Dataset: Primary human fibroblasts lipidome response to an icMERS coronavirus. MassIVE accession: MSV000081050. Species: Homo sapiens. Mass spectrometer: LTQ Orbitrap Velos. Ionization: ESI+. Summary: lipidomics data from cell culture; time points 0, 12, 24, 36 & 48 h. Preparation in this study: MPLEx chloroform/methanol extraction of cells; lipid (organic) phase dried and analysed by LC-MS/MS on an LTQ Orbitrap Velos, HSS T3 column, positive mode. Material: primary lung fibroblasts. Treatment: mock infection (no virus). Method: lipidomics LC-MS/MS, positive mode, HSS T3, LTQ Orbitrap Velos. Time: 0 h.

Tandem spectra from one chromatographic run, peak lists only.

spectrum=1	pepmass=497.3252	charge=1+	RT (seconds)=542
mz|rel. int.
253.193|119
255.245|157
267.196|119
281.200|155
312.220|126
347.385|105
369.337|157
403.942|161
409.297|133
410.322|987
413.380|109
423.475|317
425.363|103
437.489|439
439.371|581
441.265|473
452.396|320
453.155|280
464.767|124
465.458|108
479.405|999
480.457|861

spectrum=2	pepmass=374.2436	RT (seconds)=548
mz|rel. int.
109.044|79
113.005|91
125.005|64
169.220|261
183.186|106
211.156|65
286.219|93
289.155|140
291.245|106
299.278|81
311.373|536
314.277|100
316.235|137
317.202|140
328.691|83
329.332|245
330.725|94
339.334|173
342.242|68
356.298|999
357.242|892
358.192|145

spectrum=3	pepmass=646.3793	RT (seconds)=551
mz|rel. int.
201.088|72
329.246|26
401.212|137
529.343|212
583.474|32
601.376|999

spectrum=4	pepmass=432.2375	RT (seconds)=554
mz|rel. int.
98.984|999
125.128|62
128.953|107
133.086|139
208.953|264
210.950|251
238.931|71
315.317|80
331.130|390
378.975|75
387.193|441

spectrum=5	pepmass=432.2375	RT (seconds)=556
mz|rel. int.
153.032|48
181.189|79
209.017|51
269.310|43
271.156|52
299.344|45
319.013|82
320.987|388
322.032|82
322.950|341
330.365|54
344.170|56
351.269|42
369.331|53
374.262|54
387.295|786
388.251|59
389.019|60
390.307|44
400.410|115
414.264|334
415.312|999

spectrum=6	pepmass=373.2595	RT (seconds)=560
mz|rel. int.
187.113|28
209.138|32
246.222|27
251.025|51
260.252|29
271.048|82
276.294|28
289.202|34
299.251|46
300.262|65
310.158|36
313.141|39
316.269|53
317.139|90
327.208|42
329.217|33
337.048|42
341.254|38
355.306|488
356.271|429
357.112|114
373.262|999

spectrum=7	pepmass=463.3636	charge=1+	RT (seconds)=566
mz|rel. int.
177.090|67
184.886|59
221.921|64
250.161|52
250.173|52
311.932|54
331.931|53
376.259|999
390.275|340
407.102|142
446.178|363

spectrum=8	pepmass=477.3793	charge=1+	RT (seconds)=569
mz|rel. int.
102.133|999
250.211|282
365.315|107
375.361|48
376.286|371
378.308|77
390.286|591
393.221|71
404.392|71
414.344|50
419.065|179
420.409|84
421.297|141
431.352|49
432.431|50
445.411|143
446.368|61
458.551|79
459.373|352
460.320|241
468.713|79
469.400|67

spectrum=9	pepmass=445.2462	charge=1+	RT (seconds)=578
mz|rel. int.
197.134|20
256.133|21
277.119|33
325.134|48
329.215|49
341.122|45
343.326|35
360.078|35
361.072|22
370.296|20
371.299|39
385.149|71
386.383|23
387.377|77
388.995|29
399.217|40
400.333|26
401.463|22
427.269|177
428.181|999
429.135|733
436.992|46

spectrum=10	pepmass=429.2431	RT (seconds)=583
mz|rel. int.
319.025|114
341.154|101
342.226|27
343.152|23
369.288|27
371.269|39
411.220|77
412.279|999

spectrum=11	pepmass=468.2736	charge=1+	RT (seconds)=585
mz|rel. int.
128.086|98
169.116|98
240.269|158
251.151|106
263.132|120
366.239|176
380.242|92
383.264|130
391.347|83
397.023|98
405.292|226
408.257|116
409.220|246
410.419|713
418.305|125
422.442|88
423.474|242
424.250|133
449.517|193
450.298|978
451.347|999
459.330|258

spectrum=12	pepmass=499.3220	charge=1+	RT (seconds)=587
mz|rel. int.
216.251|193
289.066|234
377.305|131
381.255|123
399.196|215
400.395|138
407.362|124
411.348|294
412.501|161
425.401|329
426.439|215
439.241|423
440.189|150
441.393|378
442.252|128
443.481|121
454.412|540
455.196|303
468.393|196
481.276|999
482.333|648
490.657|368

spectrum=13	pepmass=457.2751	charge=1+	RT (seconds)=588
mz|rel. int.
128.953|80
165.147|29
179.185|29
209.840|25
282.771|24
389.841|27
412.217|999

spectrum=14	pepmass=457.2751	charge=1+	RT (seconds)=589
mz|rel. int.
195.193|30
322.238|46
325.319|61
337.231|75
356.405|30
357.256|46
367.380|31
371.115|31
372.041|65
375.219|86
383.390|102
385.362|34
394.680|48
397.353|205
398.251|28
399.302|70
412.326|999
413.326|43
422.435|32
425.483|59
439.373|322
440.350|175

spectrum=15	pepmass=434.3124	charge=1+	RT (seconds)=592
mz|rel. int.
321.180|211
322.054|114
323.082|476
325.112|142
333.324|263
334.910|94
350.263|100
374.335|278
375.282|105
376.337|710
377.430|155
388.447|328
389.317|631
390.399|290
392.319|234
398.350|121
403.387|159
409.325|130
416.338|999
417.319|257
425.458|231
426.426|112

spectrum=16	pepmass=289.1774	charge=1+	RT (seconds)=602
mz|rel. int.
88.067|63
106.045|499
107.119|164
149.108|180
167.116|133
171.088|52
191.238|58
203.151|87
219.114|51
227.166|237
228.210|210
229.189|92
231.156|103
232.209|65
233.122|172
243.218|150
245.224|88
247.156|60
261.264|258
270.010|48
271.180|999
272.152|45

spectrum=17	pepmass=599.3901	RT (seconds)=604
mz|rel. int.
184.176|439
216.029|429
242.174|45
298.158|999
302.291|114
311.174|180
352.242|42
376.362|143
385.341|236
410.366|56
411.243|42
431.219|72
459.395|42
467.330|138
499.357|363
539.370|73
540.015|42
541.457|44
554.456|361
572.775|46
581.455|105
582.658|47

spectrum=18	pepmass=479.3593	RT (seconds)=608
mz|rel. int.
102.127|308
103.131|103
128.954|81
136.065|41
137.999|39
163.052|124
179.047|51
193.062|118
241.817|47
263.127|42
308.197|146
332.196|61
374.247|113
392.254|572
402.238|999
417.233|47
423.132|497
454.059|45
475.704|47

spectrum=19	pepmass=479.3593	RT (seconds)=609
mz|rel. int.
391.460|37
392.340|999
402.301|236
419.363|26
421.432|48
423.225|173
424.359|26
433.390|28
434.403|173
447.252|37
461.267|133
462.381|33

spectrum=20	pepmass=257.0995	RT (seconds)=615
mz|rel. int.
85.093|53
107.034|70
155.126|54
165.210|55
179.193|45
181.158|45
187.120|47
191.179|204
197.130|131
199.109|54
201.125|70
212.264|83
213.236|54
213.975|43
215.229|185
221.270|78
225.184|55
226.288|65
229.254|277
239.126|999
240.173|106
242.037|37

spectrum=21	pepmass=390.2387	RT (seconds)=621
mz|rel. int.
223.131|59
289.316|27
306.213|999
307.215|199
334.317|30
345.252|20
362.382|58
372.378|61

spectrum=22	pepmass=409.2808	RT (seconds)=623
mz|rel. int.
128.954|346
140.106|999
140.143|550
149.059|378
149.953|173
226.736|233
226.935|168
271.126|256
339.269|283
356.295|505
357.280|891
374.305|519
375.290|300
392.419|160
399.899|172

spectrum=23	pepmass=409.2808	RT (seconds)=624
mz|rel. int.
140.130|54
185.158|45
203.133|38
206.986|36
237.238|56
251.137|45
255.319|42
291.271|43
293.232|56
308.348|42
309.206|94
335.234|85
339.181|44
349.281|215
351.227|105
356.372|47
363.385|157
364.317|176
374.317|228
377.357|78
391.338|999
392.398|691

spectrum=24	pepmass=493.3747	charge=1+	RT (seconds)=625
mz|rel. int.
102.131|480
118.085|41
209.175|27
215.216|30
266.213|28
380.381|28
381.423|114
392.304|999
393.347|53
394.234|44
408.768|66
411.263|89
419.477|27
430.396|26
433.378|109
435.291|77
447.480|33
448.503|227
449.535|66
465.672|30
475.303|373
476.402|476

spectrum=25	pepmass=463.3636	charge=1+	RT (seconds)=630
mz|rel. int.
137.146|43
217.213|47
277.270|55
283.328|38
330.366|35
334.279|44
343.129|110
362.335|74
376.266|999
389.353|55
403.394|138
405.265|111
417.382|56
418.391|73
419.244|60
427.395|81
429.318|47
445.371|542
446.341|569
454.861|718
455.509|311
463.370|245

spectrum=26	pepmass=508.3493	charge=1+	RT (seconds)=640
mz|rel. int.
185.075|55
195.030|75
279.272|58
323.227|73
324.252|59
336.375|60
364.011|57
395.465|67
407.155|65
413.008|69
423.099|151
445.416|55
448.373|201
449.314|60
450.181|152
464.246|119
472.476|59
473.367|130
490.433|793
491.365|258
499.493|999
500.425|63

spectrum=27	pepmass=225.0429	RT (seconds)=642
mz|rel. int.
105.033|999
165.056|24
166.957|383
184.888|28
184.968|20
197.096|48
207.111|21
209.029|214
211.008|54

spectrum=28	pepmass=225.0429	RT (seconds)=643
mz|rel. int.
83.000|37
104.977|999
109.110|29
111.095|29
113.110|26
123.086|88
141.154|23
165.113|28
169.117|41
193.181|23
197.191|36
207.142|735
208.267|87
209.010|693
211.079|133

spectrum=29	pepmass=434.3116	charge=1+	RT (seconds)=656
mz|rel. int.
102.072|237
233.234|85
250.243|70
263.155|70
294.255|81
304.247|82
320.301|67
321.032|162
323.076|301
324.919|146
332.402|210
350.253|999
371.342|163
375.260|90
376.395|287
389.419|237
391.376|97
392.384|76
399.298|94
402.348|236
416.462|459
417.426|227

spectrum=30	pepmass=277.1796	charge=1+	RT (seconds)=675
mz|rel. int.
93.070|43
95.085|77
99.044|23
109.101|82
135.080|28
135.118|31
137.096|169
149.060|198
155.107|607
161.132|29
163.149|28
164.107|27
165.054|129
165.091|38
175.111|27
193.122|67
203.106|23
221.117|855
259.169|47
259.206|46
273.892|19
277.177|999

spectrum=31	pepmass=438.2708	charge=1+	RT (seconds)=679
mz|rel. int.
274.115|21
291.192|32
308.196|299
309.200|659
338.230|32
374.244|62
375.247|549
392.254|98
393.257|999

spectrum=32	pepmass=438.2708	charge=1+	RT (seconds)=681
mz|rel. int.
392.310|105
393.335|793
420.463|95
421.302|999

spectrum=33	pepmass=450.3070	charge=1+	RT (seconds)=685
mz|rel. int.
218.138|52
308.367|64
337.295|45
348.266|55
364.362|55
375.396|38
376.305|49
377.360|78
387.447|62
391.296|68
392.330|999
404.446|84
405.406|306
407.134|42
408.175|71
414.293|61
415.260|56
418.325|81
422.349|88
432.240|369
433.354|228
441.859|47

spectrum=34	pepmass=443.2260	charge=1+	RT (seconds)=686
mz|rel. int.
156.091|97
221.169|190
237.275|167
247.216|114
307.183|109
313.374|259
327.215|158
340.271|100
342.425|109
357.271|108
358.970|137
361.236|166
370.324|128
383.340|397
385.105|409
387.352|217
397.188|138
398.349|348
399.326|133
400.172|120
425.341|999
426.378|654

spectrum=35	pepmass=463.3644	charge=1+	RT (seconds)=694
mz|rel. int.
191.181|86
243.133|103
269.173|61
290.069|68
351.336|91
376.402|999
377.854|67
381.404|61
400.167|72
402.137|71
403.333|139
405.212|253
418.447|194
419.185|80
420.158|67
421.076|111
427.395|108
431.412|71
445.456|577
446.300|932
454.838|144
455.497|61

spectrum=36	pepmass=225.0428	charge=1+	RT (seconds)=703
mz|rel. int.
70.972|41
95.105|164
105.005|426
111.029|118
113.138|65
123.075|77
128.942|25
137.161|79
139.030|174
153.091|67
165.197|52
168.173|36
169.162|123
175.181|34
179.218|370
193.142|81
197.239|67
207.226|999
208.207|24
209.133|174
210.221|36
211.092|53

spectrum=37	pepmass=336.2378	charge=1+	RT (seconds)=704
mz|rel. int.
110.114|28
121.061|75
125.168|30
137.052|50
149.069|54
150.060|32
163.117|27
177.147|34
193.220|34
195.157|42
196.209|68
231.263|72
235.294|87
254.299|72
264.242|40
280.209|56
291.186|683
292.108|49
294.335|71
300.348|128
318.326|999
319.381|207

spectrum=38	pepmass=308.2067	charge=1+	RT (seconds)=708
mz|rel. int.
99.060|25
102.091|52
109.100|62
128.954|91
142.873|29
149.059|56
207.113|999
224.139|585
234.119|32
252.050|89
264.163|35
268.891|53
290.189|53
291.169|46

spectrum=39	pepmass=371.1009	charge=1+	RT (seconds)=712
mz|rel. int.
128.953|179
149.045|145
175.015|173
181.083|72
231.078|216
255.120|136
266.999|312
268.263|489
278.016|51
281.049|127
285.010|999
288.338|53
299.060|108
355.067|123
364.716|69

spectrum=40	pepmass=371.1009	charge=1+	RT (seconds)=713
mz|rel. int.
129.053|24
255.178|41
259.213|36
268.280|153
283.084|21
287.054|39
297.089|26
315.210|38
353.273|106
355.089|999

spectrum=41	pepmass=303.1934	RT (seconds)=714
mz|rel. int.
135.148|66
137.086|54
139.106|53
149.096|129
163.158|49
165.105|65
181.118|156
189.218|43
203.158|47
213.265|56
217.111|55
219.154|121
233.156|85
243.193|116
247.165|180
257.191|183
257.806|43
259.206|100
261.169|107
275.176|145
285.251|999
286.258|52

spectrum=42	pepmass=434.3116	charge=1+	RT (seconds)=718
mz|rel. int.
211.018|192
225.224|186
270.162|130
291.163|208
318.826|161
321.125|276
322.034|214
322.998|497
324.058|128
324.959|207
332.346|142
342.339|118
371.340|259
374.217|274
376.403|505
377.331|201
389.383|292
390.229|173
392.249|153
416.298|999
417.341|281
425.461|510

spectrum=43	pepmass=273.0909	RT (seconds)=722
mz|rel. int.
135.080|130
149.060|311
175.112|90
189.093|66
203.107|106
215.143|95
217.122|140
218.263|46
231.172|56
234.062|50
255.146|76
255.175|143
273.092|999

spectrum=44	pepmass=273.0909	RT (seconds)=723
mz|rel. int.
123.050|144
135.035|109
137.099|57
149.147|197
151.079|452
155.162|43
161.119|57
175.085|46
177.148|97
187.157|127
189.140|130
199.159|45
203.165|121
213.021|41
215.183|349
217.268|261
217.914|47
229.221|64
231.278|226
245.262|218
255.304|999
257.002|89

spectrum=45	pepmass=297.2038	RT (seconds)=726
mz|rel. int.
112.953|123
126.983|139
139.104|36
140.036|236
171.117|40
193.191|44
195.203|58
205.219|61
209.233|72
213.156|41
219.113|41
223.226|48
227.106|47
233.216|169
235.271|41
237.269|120
247.301|48
251.281|159
261.249|110
266.224|41
269.301|68
279.251|999

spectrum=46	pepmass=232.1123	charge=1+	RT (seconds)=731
mz|rel. int.
100.919|14
148.080|16
157.091|11
172.887|11
174.127|53
175.111|15
176.115|37
190.131|22
232.112|999

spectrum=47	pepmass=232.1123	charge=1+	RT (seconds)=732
mz|rel. int.
109.138|300
110.121|164
121.101|68
136.059|184
143.977|39
148.048|35
150.098|247
155.183|141
162.179|88
172.067|88
173.081|65
174.217|250
174.935|47
176.101|220
190.098|433
192.153|34
203.819|84
205.071|50
214.177|999
215.162|719
217.201|80
222.877|121

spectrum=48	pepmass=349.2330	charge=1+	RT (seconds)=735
mz|rel. int.
136.991|62
149.121|101
189.129|61
195.167|56
199.253|99
203.153|41
209.137|46
229.171|57
235.254|54
245.113|52
247.224|80
275.187|60
279.207|60
287.244|47
289.110|47
291.274|152
293.277|61
303.257|80
307.277|119
313.260|159
321.257|121
331.298|999

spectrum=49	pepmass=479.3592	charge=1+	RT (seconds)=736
mz|rel. int.
273.175|33
274.105|23
334.241|22
361.306|22
365.277|30
388.013|40
391.305|31
392.261|999
393.313|22
395.140|48
405.301|31
416.422|25
419.181|76
420.909|50
435.245|36
461.387|208
462.335|136

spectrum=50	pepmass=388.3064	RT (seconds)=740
mz|rel. int.
193.148|6
220.135|10
273.933|5
304.165|140
318.178|8
370.238|14
371.305|43
388.308|999

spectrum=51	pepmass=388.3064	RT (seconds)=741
mz|rel. int.
154.077|25
162.999|95
220.141|136
257.152|28
269.305|26
303.075|33
304.208|320
305.211|75
306.199|41
314.372|25
318.320|31
325.329|120
332.289|43
342.325|95
343.239|524
345.025|30
355.339|82
360.312|28
370.346|290
371.329|999
372.391|72
373.369|56

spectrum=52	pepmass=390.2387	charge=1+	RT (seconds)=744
mz|rel. int.
223.047|35
306.187|999
307.151|175
362.224|60
372.254|62

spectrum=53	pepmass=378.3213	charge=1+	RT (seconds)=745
mz|rel. int.
73.069|38
145.004|180
217.030|67
289.216|250
360.433|169
361.323|999

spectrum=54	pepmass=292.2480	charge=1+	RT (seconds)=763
mz|rel. int.
83.044|105
85.090|92
94.972|31
109.127|29
111.125|43
113.018|347
123.148|32
126.981|43
131.044|999
135.123|21
149.119|25
151.136|86
152.127|27
169.157|123
179.149|24
191.239|36
233.293|24
247.167|26
249.237|33
251.276|22
257.241|33
274.262|146

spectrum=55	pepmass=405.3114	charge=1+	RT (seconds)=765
mz|rel. int.
123.071|54
138.066|65
151.167|28
155.173|83
169.181|330
170.110|999
171.179|55
179.134|28
247.280|29
265.246|296
266.279|27
304.309|55
330.336|40
331.308|37
347.369|37
349.306|113
359.433|29
373.280|32
377.409|30
387.391|507
388.395|110
396.656|28

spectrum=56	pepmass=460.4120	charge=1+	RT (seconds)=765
mz|rel. int.
128.953|6
140.143|206
209.151|20
235.167|10
321.276|102
347.292|43
348.287|230
460.412|999

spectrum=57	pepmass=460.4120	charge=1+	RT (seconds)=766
mz|rel. int.
140.112|65
209.127|21
347.378|69
348.361|999
349.403|83
360.324|22
404.361|47
415.411|23
443.417|54

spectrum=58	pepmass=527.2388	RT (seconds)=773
mz|rel. int.
203.240|108
311.352|136
319.140|132
320.122|168
337.333|139
393.442|178
395.352|474
425.284|137
435.264|205
438.663|121
442.410|167
453.427|227
467.257|668
481.651|234
482.486|342
483.342|113
486.892|119
491.390|226
495.515|137
509.405|999
510.396|568
519.137|135

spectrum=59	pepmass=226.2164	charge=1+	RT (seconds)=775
mz|rel. int.
83.083|46
100.082|119
105.018|124
121.111|58
124.074|112
129.017|130
134.115|47
137.121|27
138.168|210
141.128|52
149.183|46
151.095|30
155.156|214
156.105|36
166.177|361
168.164|94
180.190|168
184.195|65
185.144|28
208.247|999
209.103|222
210.012|81

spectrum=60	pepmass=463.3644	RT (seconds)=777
mz|rel. int.
119.085|20
290.187|20
323.366|50
350.377|119
376.331|723
377.767|72
379.175|70
386.393|25
389.304|44
390.296|74
403.212|72
405.241|59
417.449|36
418.354|719
419.390|59
427.196|28
431.431|65
445.317|296
446.142|598
447.112|28
455.022|999

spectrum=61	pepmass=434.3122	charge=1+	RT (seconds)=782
mz|rel. int.
155.846|96
177.113|105
213.045|166
241.169|120
321.016|368
322.311|235
322.984|456
324.984|143
333.304|100
334.353|110
349.887|118
355.357|118
371.385|206
374.407|110
376.443|450
383.362|77
390.370|164
391.290|107
402.433|108
416.357|999
417.432|869
425.421|346

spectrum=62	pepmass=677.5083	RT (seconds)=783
mz|rel. int.
124.113|43
128.955|30
140.143|999
320.746|26
335.255|29
362.268|47
374.658|22
456.331|25
474.391|385
500.422|29
516.400|30
538.371|122
556.470|63
564.389|58
565.387|42
572.465|52
615.645|24
627.339|21
630.504|36
643.505|45
645.479|204
677.507|716

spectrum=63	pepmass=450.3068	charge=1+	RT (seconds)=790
mz|rel. int.
164.904|40
204.086|36
207.216|37
276.272|62
322.230|33
338.249|38
365.189|110
376.260|35
377.424|45
387.267|95
390.454|70
391.412|66
392.301|999
393.153|47
394.307|43
404.461|32
407.005|71
414.405|42
418.399|34
422.383|52
432.374|241
433.363|212
